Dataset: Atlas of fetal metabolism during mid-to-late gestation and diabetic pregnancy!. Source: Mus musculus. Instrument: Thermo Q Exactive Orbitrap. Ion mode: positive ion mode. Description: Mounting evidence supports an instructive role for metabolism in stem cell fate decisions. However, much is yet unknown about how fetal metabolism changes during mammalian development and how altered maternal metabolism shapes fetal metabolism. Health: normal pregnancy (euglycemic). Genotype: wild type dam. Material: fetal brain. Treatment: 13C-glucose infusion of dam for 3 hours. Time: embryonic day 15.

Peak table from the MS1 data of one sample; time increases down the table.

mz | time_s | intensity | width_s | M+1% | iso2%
200.9679 | 14 | 4.1e3 | 20 | - | -
163.0751 | 14 | 3.7e3 | 17 | - | -
241.1443 | 25 | 3.8e3 | 21 | - | -
212.0587 | 28 | 4.0e4 | 35 | - | -
198.1487 | 35 | 4.7e3 | 17 | - | -
194.1288 | 35 | 4.3e3 | 28 | - | -
423.2476 | 39 | 4.8e3 | 58 | - | -
166.0497 | 39 | 4.5e3 | 58 | - | -
240.1352 | 39 | 4.4e3 | 38 | - | -
233.9818 | 42 | 5.3e3 | 38 | - | -
220.1772 | 42 | 4.2e3 | 55 | - | -
212.0605 | 45 | 6.9e4 | 51 | - | -
104.0592 | 45 | 8.3e3 | 65 | - | -
134.0810 | 45 | 4.6e3 | 48 | - | -
191.1275 | 45 | 4.3e3 | 48 | - | -
404.1814 | 45 | 3.9e3 | 24 | - | -
194.1537 | 45 | 3.8e3 | 38 | - | -
255.0686 | 45 | 3.7e3 | 41 | - | -
158.1731 | 49 | 5.0e3 | 24 | - | -
262.9428 | 49 | 4.2e3 | 34 | - | -
238.1993 | 49 | 3.8e3 | 31 | - | -
212.1301 | 53 | 7.0e4 | 24 | - | -
173.1363 | 53 | 5.5e3 | 30 | - | -
205.1180 | 53 | 4.6e3 | 51 | - | -
268.1034 | 53 | 4.1e3 | 55 | - | -
274.1754 | 56 | 2.0e4 | 75 | - | -
405.1983 | 56 | 1.1e4 | 72 | - | -
171.1202 | 56 | 6.6e3 | 27 | - | -
213.0155 | 56 | 4.7e3 | 45 | - | -
426.1632 | 56 | 4.3e3 | 31 | - | -
224.0911 | 56 | 4.0e3 | 48 | - | -
201.1847 | 59 | 4.5e3 | 45 | - | -
212.1783 | 62 | 6.8e4 | 30 | - | -
212.1359 | 62 | 1.8e4 | 72 | - | -
104.0673 | 62 | 4.5e3 | 55 | - | -
234.0374 | 66 | 5.4e3 | 51 | - | -
204.1594 | 66 | 4.6e3 | 30 | - | -
203.9554 | 66 | 4.5e3 | 45 | - | -
335.1568 | 69 | 5.8e3 | 62 | - | -
243.1949 | 69 | 3.8e3 | 45 | - | -
212.1758 | 73 | 6.9e4 | 43 | - | -
212.0716 | 73 | 9.5e3 | 27 | - | -
234.1151 | 73 | 5.6e3 | 14 | - | -
207.1335 | 73 | 5.3e3 | 48 | - | -
315.1576 | 80 | 1.6e5 | 44 | - | -
672.3414 | 86 | 2.1e5 | 17 | - | -
834.5292 | 86 | 2.1e5 | 21 | - | -
876.5583 | 86 | 1.9e5 | 27 | - | -
810.5264 | 86 | 1.3e5 | 12 | - | -
89.9534 | 88 | 2.1e5 | 20 | - | -
762.5048 | 88 | 2.1e5 | 30 | - | -
878.5672 | 88 | 1.4e5 | 21 | - | -
89.3940 | 88 | 1.1e5 | 11 | - | -
83.8367 | 88 | 9.1e4 | 11 | - | -
87.2867 | 88 | 8.0e4 | 11 | - | -
87.5107 | 91 | 2.1e5 | 26 | - | -
576.4096 | 91 | 2.0e5 | 15 | - | -
87.1753 | 91 | 2.0e5 | 24 | - | -
84.0607 | 91 | 2.0e5 | 20 | - | -
312.3252 | 91 | 1.9e5 | 32 | - | -
424.3625 | 91 | 1.8e5 | 23 | - | -
701.5579 | 91 | 1.8e5 | 29 | - | -
860.6128 | 91 | 1.8e5 | 24 | 67 | -
434.7795 | 91 | 1.8e5 | 15 | - | -
331.2836 | 91 | 1.8e5 | 42 | - | -
760.3446 | 91 | 1.8e5 | 17 | - | -
570.4562 | 91 | 1.8e5 | 26 | - | -
858.5985 | 91 | 1.8e5 | 24 | 74 | -
700.4899 | 91 | 1.8e5 | 17 | - | -
78.6149 | 91 | 1.7e5 | 21 | - | -
92.5086 | 91 | 1.7e5 | 17 | - | -
400.2434 | 91 | 1.7e5 | 84 | - | -
199.1690 | 91 | 1.7e5 | 30 | - | -
640.5866 | 91 | 1.7e5 | 29 | - | -
300.6999 | 91 | 1.5e5 | 23 | - | -
183.1364 | 91 | 1.3e5 | 11 | - | -
738.5057 | 91 | 1.3e5 | 17 | - | -
90.1773 | 91 | 1.3e5 | 17 | - | -
776.5802 | 91 | 1.3e5 | 21 | - | -
714.6047 | 91 | 1.3e5 | 24 | - | -
620.4353 | 91 | 1.3e5 | 15 | - | -
80.9461 | 91 | 1.2e5 | 15 | - | -
742.6361 | 91 | 1.2e5 | 23 | - | -
772.5821 | 91 | 1.2e5 | 20 | - | -
658.5090 | 91 | 1.2e5 | 11 | - | -
341.3156 | 91 | 1.2e5 | 18 | - | -
882.5976 | 91 | 1.1e5 | 11 | - | -
75.3889 | 91 | 1.1e5 | 15 | - | -
294.8603 | 91 | 1.0e5 | 15 | - | -
391.2835 | 94 | 2.1e5 | 24 | - | -
593.5965 | 94 | 2.1e5 | 18 | - | -
668.4638 | 94 | 2.1e5 | 21 | - | -
280.1369 | 94 | 2.1e5 | 30 | - | -
532.3840 | 94 | 2.0e5 | 23 | - | -
396.3100 | 94 | 2.0e5 | 29 | - | -
496.4196 | 94 | 2.0e5 | 21 | - | -
732.0154 | 94 | 1.9e5 | 23 | - | -
320.3153 | 94 | 1.9e5 | 21 | - | -
760.6546 | 94 | 1.9e5 | 24 | - | -
361.2212 | 94 | 1.7e5 | 24 | - | -
288.2526 | 94 | 1.6e5 | 21 | - | -
862.6285 | 94 | 1.6e5 | 20 | - | -
294.2057 | 94 | 1.6e5 | 21 | - | -
81.6180 | 94 | 1.5e5 | 21 | - | -
86.8388 | 94 | 1.3e5 | 14 | - | -
83.0850 | 94 | 1.3e5 | 21 | - | -
422.3472 | 94 | 1.2e5 | 23 | - | -
311.3049 | 94 | 9.8e4 | 33 | - | -
760.8081 | 97 | 2.0e5 | 20 | 70 | -
283.2325 | 97 | 1.8e5 | 27 | - | -
72.0441 | 97 | 1.6e5 | 33 | - | -
184.1693 | 97 | 1.5e5 | 21 | - | -
81.3927 | 97 | 1.4e5 | 32 | - | -
336.3100 | 97 | 1.4e5 | 23 | - | -
71.0853 | 97 | 1.3e5 | 33 | - | -
752.5202 | 97 | 1.2e5 | 26 | - | -
356.2788 | 97 | 1.2e5 | 24 | - | -
254.2476 | 97 | 1.1e5 | 15 | - | -
712.5547 | 97 | 1.1e5 | 21 | - | -
273.2896 | 100 | 2.0e5 | 27 | - | -
153.0907 | 100 | 1.9e5 | 46 | - | -
198.1850 | 100 | 1.9e5 | 30 | - | -
306.2994 | 100 | 1.8e5 | 18 | - | -
432.2372 | 100 | 1.5e5 | 36 | - | -
752.5548 | 100 | 1.4e5 | 32 | - | -
209.1896 | 100 | 1.2e5 | 12 | - | -
344.2613 | 100 | 1.1e5 | 21 | - | -
184.0656 | 100 | 9.9e4 | 23 | - | -
526.3117 | 100 | 9.5e4 | 15 | - | -
328.2473 | 103 | 2.1e5 | 21 | - | -
540.5529 | 103 | 2.0e5 | 15 | - | -
158.1537 | 103 | 1.7e5 | 24 | - | -
438.2971 | 103 | 1.4e5 | 21 | - | -
267.1223 | 103 | 1.4e5 | 18 | - | -
209.1532 | 103 | 1.2e5 | 27 | - | -
568.3389 | 103 | 1.2e5 | 18 | - | -
424.3410 | 103 | 1.1e5 | 15 | - | -
135.1166 | 103 | 1.0e5 | 18 | - | -
310.2369 | 106 | 2.1e5 | 18 | - | -
207.1588 | 106 | 2.1e5 | 18 | - | -
330.2632 | 106 | 2.0e5 | 30 | - | -
401.1588 | 106 | 1.9e5 | 18 | - | -
276.2320 | 106 | 1.9e5 | 18 | - | -
251.1850 | 106 | 1.8e5 | 15 | - | -
300.2892 | 106 | 1.7e5 | 27 | - | -
109.1013 | 106 | 1.6e5 | 27 | - | -
172.1693 | 106 | 1.6e5 | 15 | - | -
181.1220 | 106 | 1.4e5 | 12 | - | -
208.1904 | 106 | 1.2e5 | 24 | - | -
611.5343 | 106 | 1.2e5 | 15 | - | -
107.0704 | 106 | 1.1e5 | 21 | - | -
255.1585 | 106 | 1.1e5 | 21 | - | -
141.0908 | 106 | 1.0e5 | 24 | - | -
383.2169 | 106 | 8.5e4 | 25 | - | -
383.3267 | 106 | 8.5e4 | 40 | - | -
226.2161 | 106 | 7.9e4 | 21 | - | -
272.2578 | 109 | 1.9e5 | 15 | - | -
183.1015 | 109 | 1.7e5 | 18 | - | -
398.3259 | 109 | 1.6e5 | 18 | - | -
228.1954 | 109 | 1.5e5 | 36 | - | -
480.3083 | 109 | 1.4e5 | 15 | - | -
416.3361 | 109 | 1.4e5 | 15 | - | -
480.3442 | 109 | 1.0e5 | 18 | - | -
215.1275 | 109 | 8.7e4 | 28 | - | -
244.2268 | 112 | 2.0e5 | 24 | - | -
170.1537 | 112 | 1.6e5 | 30 | - | -
142.1225 | 112 | 1.4e5 | 48 | - | -
266.2053 | 112 | 1.2e5 | 12 | - | -
230.1540 | 112 | 1.1e5 | 12 | - | -
169.0857 | 112 | 8.2e4 | 21 | - | -
518.3210 | 112 | 7.2e4 | 28 | - | -
155.1064 | 115 | 1.7e5 | 36 | - | -
434.1803 | 115 | 1.5e5 | 9 | - | -
221.1695 | 115 | 1.5e5 | 18 | - | -
292.2113 | 115 | 9.6e4 | 12 | - | -
186.1122 | 115 | 7.3e4 | 22 | - | -
313.1750 | 115 | 6.5e4 | 162 | - | -
246.2423 | 118 | 1.8e5 | 12 | - | -
216.1593 | 118 | 1.7e5 | 15 | - | -
200.1451 | 118 | 1.7e5 | 16 | - | -
125.0961 | 118 | 1.6e5 | 15 | - | -
139.1116 | 118 | 1.4e5 | 15 | - | -
171.1015 | 118 | 1.2e5 | 40 | - | -
219.1126 | 118 | 1.2e5 | 12 | - | -
199.1076 | 118 | 1.2e5 | 9 | - | -
198.1488 | 118 | 1.1e5 | 21 | - | -
240.1422 | 118 | 1.1e5 | 69 | - | -
314.1461 | 118 | 8.1e4 | 156 | - | -
192.2289 | 121 | 2.0e5 | 16 | - | -
202.1436 | 121 | 2.0e5 | 19 | - | -
228.1227 | 121 | 1.3e5 | 12 | - | -
229.1543 | 121 | 1.1e5 | 54 | - | -
192.1862 | 121 | 1.1e5 | 25 | - | -
158.1173 | 121 | 1.0e5 | 28 | - | -
217.1545 | 121 | 9.4e4 | 22 | - | -
332.2424 | 121 | 7.6e4 | 13 | - | -
172.0966 | 121 | 6.7e4 | 83 | - | -
283.4087 | 121 | 5.0e4 | 13 | - | -
162.0581 | 124 | 1.5e5 | 22 | - | -
172.1159 | 124 | 1.5e5 | 232 | - | -
194.1173 | 124 | 1.5e5 | 63 | - | -
381.2968 | 124 | 1.4e5 | 61 | - | -
212.1773 | 124 | 1.0e5 | 64 | - | -
152.0471 | 124 | 1.0e5 | 109 | - | -
752.5180 | 124 | 4.9e4 | 22 | - | -
360.3184 | 124 | 4.8e4 | 13 | - | -
282.1493 | 128 | 1.6e5 | 13 | - | -
212.0836 | 128 | 1.0e5 | 16 | - | -
222.0792 | 128 | 8.9e4 | 22 | - | -
251.1022 | 128 | 8.6e4 | 29 | - | -
262.1920 | 128 | 4.3e4 | 19 | - | -
172.1523 | 128 | 3.4e4 | 244 | - | -
212.0108 | 131 | 1.1e5 | 35 | - | -
151.0964 | 131 | 1.0e5 | 32 | - | -
168.1228 | 131 | 9.2e4 | 22 | - | -
130.0863 | 131 | 7.9e4 | 54 | - | -
423.1823 | 131 | 5.4e4 | 207 | - | -
193.1174 | 131 | 3.3e4 | 29 | - | -
224.1854 | 131 | 3.1e4 | 116 | - | -
174.0218 | 134 | 1.1e5 | 39 | - | -
173.1284 | 134 | 9.3e4 | 26 | - | -
213.0940 | 134 | 7.3e4 | 61 | - | -
206.1386 | 134 | 6.6e4 | 29 | - | -
382.1997 | 134 | 5.3e4 | 74 | - | -
194.0754 | 134 | 5.0e4 | 42 | - | -
203.0481 | 134 | 4.3e4 | 41 | - | -
203.1274 | 134 | 3.7e4 | 42 | - | -
177.0318 | 134 | 3.1e4 | 32 | - | -
171.1204 | 134 | 3.1e4 | 41 | - | -
208.1542 | 137 | 2.1e5 | 32 | - | -
136.0615 | 137 | 7.7e4 | 38 | - | -
134.0811 | 137 | 4.5e4 | 29 | - | -
194.1385 | 137 | 4.1e4 | 175 | - | -
579.3679 | 137 | 3.8e4 | 16 | - | -
174.0582 | 137 | 3.1e4 | 39 | - | -
301.1062 | 137 | 2.8e4 | 29 | - | -
509.1838 | 141 | 1.0e5 | 35 | - | -
86.0605 | 141 | 8.3e4 | 58 | - | -
100.0760 | 141 | 7.2e4 | 39 | - | -
445.1640 | 141 | 5.3e4 | 77 | - | -
136.0215 | 141 | 4.6e4 | 93 | - | -
277.1179 | 141 | 3.6e4 | 41 | - | -
120.0558 | 141 | 3.5e4 | 19 | - | -
207.1239 | 141 | 3.4e4 | 131 | - | -
151.1116 | 141 | 2.1e4 | 121 | - | -
212.0633 | 144 | 9.1e4 | 22 | - | -
155.0813 | 144 | 4.3e4 | 45 | - | -
212.1362 | 144 | 3.7e4 | 87 | - | -
206.0845 | 144 | 2.9e4 | 48 | - | -
180.0653 | 144 | 2.4e4 | 41 | - | -
175.0251 | 144 | 2.3e4 | 19 | - | -
244.1176 | 144 | 2.1e4 | 131 | - | -
141.1133 | 144 | 2.1e4 | 74 | - | -
160.0967 | 147 | 1.3e5 | 74 | - | -
190.0496 | 147 | 4.1e4 | 67 | - | -
127.0503 | 147 | 4.1e4 | 32 | - | -
123.0188 | 150 | 8.7e4 | 29 | - | -
159.1126 | 150 | 5.2e4 | 229 | - | -
243.0970 | 150 | 3.4e4 | 29 | - | -
154.0497 | 153 | 8.1e4 | 32 | - | -
150.0582 | 153 | 7.6e4 | 35 | - | -
212.1745 | 153 | 7.2e4 | 22 | - | -
102.0553 | 153 | 5.4e4 | 32 | - | -
124.0524 | 153 | 4.9e4 | 26 | - | -
380.0862 | 153 | 4.0e4 | 48 | - | -
223.1171 | 153 | 3.2e4 | 41 | - | -
404.3264 | 153 | 3.2e4 | 19 | - | -
177.0657 | 153 | 2.9e4 | 26 | - | -
175.0473 | 153 | 2.4e4 | 29 | - | -
90.0553 | 153 | 1.6e4 | 48 | - | -
144.9820 | 157 | 1.5e5 | 99 | - | -
146.9802 | 157 | 7.3e4 | 96 | - | -
123.0694 | 157 | 6.6e4 | 26 | - | -
123.0915 | 157 | 6.1e4 | 22 | - | -
123.0201 | 157 | 4.9e4 | 22 | - | -
161.0919 | 157 | 4.1e4 | 45 | - | -
170.0923 | 157 | 3.5e4 | 35 | - | -
136.0392 | 157 | 2.6e4 | 26 | - | -
244.9971 | 157 | 2.5e4 | 38 | - | -
233.1496 | 157 | 2.3e4 | 38 | - | -
476.1666 | 157 | 1.9e4 | 29 | - | -
176.0374 | 160 | 1.8e5 | 45 | 12 | -
246.1696 | 160 | 1.5e5 | 54 | 16 | -
123.0592 | 160 | 3.6e4 | 22 | - | -
179.0475 | 160 | 2.1e4 | 38 | - | -
461.1804 | 160 | 1.9e4 | 19 | - | -
280.1622 | 160 | 1.4e4 | 64 | - | -
144.0654 | 163 | 1.3e5 | 74 | 10 | 17
123.0404 | 163 | 9.2e4 | 35 | - | -
304.2992 | 163 | 2.9e4 | 38 | - | -
153.0449 | 163 | 2.0e4 | 35 | - | -
160.0425 | 163 | 1.5e4 | 45 | - | -
147.1014 | 163 | 1.5e4 | 128 | - | -
243.1369 | 163 | 1.4e4 | 64 | - | -
212.0329 | 163 | 1.4e4 | 35 | - | -
148.0604 | 163 | 1.3e4 | 35 | - | -
212.0605 | 166 | 1.2e5 | 93 | - | -
262.0236 | 166 | 1.1e5 | 45 | - | -
234.1332 | 166 | 1.1e5 | 67 | - | -
309.3257 | 166 | 6.0e4 | 55 | 23 | -
209.0686 | 166 | 4.7e4 | 77 | - | -
145.9802 | 166 | 3.0e4 | 45 | - | -
188.0917 | 166 | 2.9e4 | 143 | - | -
244.1539 | 166 | 2.8e4 | 58 | - | -
128.9535 | 166 | 2.3e4 | 67 | - | -
153.0157 | 166 | 1.6e4 | 35 | - | -
162.1487 | 166 | 1.3e4 | 22 | - | -
266.1383 | 166 | 1.2e4 | 22 | - | -
271.0742 | 169 | 1.8e5 | 38 | 11 | -
193.0945 | 169 | 9.7e4 | 102 | - | -
147.0763 | 169 | 5.0e4 | 32 | - | -
232.1905 | 169 | 2.0e4 | 42 | - | -
226.1069 | 169 | 1.5e4 | 64 | - | -
100.0217 | 169 | 1.2e4 | 25 | - | -
85.0281 | 169 | 1.1e4 | 22 | - | -
212.0866 | 172 | 8.8e4 | 96 | - | -
146.0073 | 172 | 3.1e4 | 19 | - | -
115.0504 | 172 | 3.1e4 | 29 | - | -
274.1756 | 172 | 2.2e4 | 70 | - | -
212.0716 | 172 | 2.2e4 | 80 | - | -
104.0593 | 172 | 1.6e4 | 61 | - | -
269.1491 | 172 | 1.4e4 | 32 | - | -
142.0862 | 176 | 5.3e4 | 134 | - | -
256.0586 | 176 | 3.3e4 | 83 | - | -
146.0736 | 176 | 2.3e4 | 45 | - | -
232.2486 | 176 | 1.8e4 | 16 | - | -
269.1602 | 176 | 1.7e4 | 35 | - | -
308.0845 | 176 | 1.5e4 | 19 | - | -
104.0992 | 176 | 1.4e4 | 32 | - | -
232.1657 | 176 | 1.4e4 | 22 | - | -
180.0443 | 176 | 1.4e4 | 74 | - | -
181.0527 | 176 | 1.3e4 | 26 | - | -
317.1538 | 176 | 1.2e4 | 16 | - | -
286.1028 | 179 | 1.2e5 | 35 | - | -
189.1232 | 179 | 4.6e4 | 64 | - | -
154.0607 | 179 | 4.2e4 | 39 | - | -
148.1330 | 179 | 3.9e4 | 35 | - | -
178.0530 | 179 | 3.8e4 | 87 | - | -
240.1016 | 179 | 3.1e4 | 39 | - | -
462.1506 | 179 | 2.3e4 | 26 | - | -
146.0208 | 179 | 1.6e4 | 19 | - | -
147.0263 | 179 | 1.6e4 | 26 | - | -
117.0548 | 179 | 1.0e4 | 13 | - | -
219.1336 | 182 | 5.9e4 | 48 | - | -
281.2945 | 182 | 5.5e4 | 48 | 19 | -
150.0548 | 182 | 4.6e4 | 32 | - | -
297.1439 | 182 | 2.9e4 | 67 | - | -
180.0871 | 182 | 1.6e4 | 52 | - | -
194.0480 | 182 | 1.5e4 | 22 | - | -
219.0796 | 182 | 1.5e4 | 45 | - | -
219.0183 | 182 | 1.4e4 | 39 | - | -
217.1797 | 182 | 1.0e4 | 45 | - | -
283.1031 | 185 | 2.0e5 | 39 | 14 | -
164.0374 | 185 | 7.5e4 | 39 | - | -
212.1053 | 185 | 5.6e4 | 23 | - | -
168.1018 | 185 | 2.5e4 | 42 | - | -
229.0817 | 185 | 2.4e4 | 26 | - | -
260.1601 | 185 | 2.3e4 | 55 | - | -
170.0810 | 185 | 2.0e4 | 51 | - | -
160.0603 | 185 | 1.8e4 | 42 | - | -
279.1332 | 185 | 1.7e4 | 87 | - | -
232.1135 | 185 | 1.7e4 | 19 | - | -
251.0633 | 185 | 1.4e4 | 13 | - | -
171.0882 | 185 | 1.3e4 | 54 | - | -
386.1663 | 185 | 1.2e4 | 26 | - | -
115.0755 | 185 | 1.2e4 | 45 | - | -
190.9572 | 185 | 1.1e4 | 19 | - | -
159.0763 | 185 | 1.1e4 | 32 | - | -
400.8865 | 185 | 1.0e4 | 45 | - | -
275.0905 | 185 | 9.8e3 | 22 | - | -
206.0809 | 189 | 1.8e5 | 35 | 12 | -
151.0613 | 189 | 1.2e5 | 39 | - | -
312.1295 | 189 | 1.1e5 | 42 | 12 | -
212.0134 | 189 | 1.0e5 | 52 | - | -
169.0606 | 189 | 7.1e4 | 45 | - | -
254.1016 | 189 | 4.5e4 | 45 | - | -
377.1447 | 189 | 3.1e4 | 42 | - | -
305.0850 | 189 | 2.2e4 | 29 | - | -
232.0611 | 189 | 2.1e4 | 39 | - | -
316.1499 | 189 | 1.4e4 | 48 | - | -
109.0320 | 189 | 1.3e4 | 23 | - | -
171.0534 | 189 | 1.2e4 | 48 | - | -
330.2018 | 189 | 1.1e4 | 45 | - | -
118.0523 | 189 | 1.0e4 | 29 | - | -
224.0913 | 192 | 4.2e4 | 45 | - | -
223.1075 | 192 | 3.4e4 | 35 | - | -
247.1287 | 192 | 1.3e4 | 35 | - | -
166.0442 | 192 | 1.1e4 | 23 | - | -
286.2009 | 192 | 1.0e4 | 26 | - | -
220.1553 | 195 | 1.3e5 | 29 | 10 | -
212.1308 | 195 | 9.7e4 | 77 | - | -
217.1181 | 195 | 6.2e4 | 58 | - | -
150.1123 | 195 | 4.6e4 | 48 | - | -
261.1205 | 195 | 4.6e4 | 181 | - | -
220.0942 | 195 | 3.3e4 | 42 | - | -
220.1391 | 195 | 2.8e4 | 48 | - | -
232.1173 | 195 | 2.3e4 | 71 | - | -
396.9155 | 195 | 1.6e4 | 42 | - | -
311.1264 | 195 | 1.6e4 | 45 | - | -
415.2105 | 195 | 1.4e4 | 99 | - | -
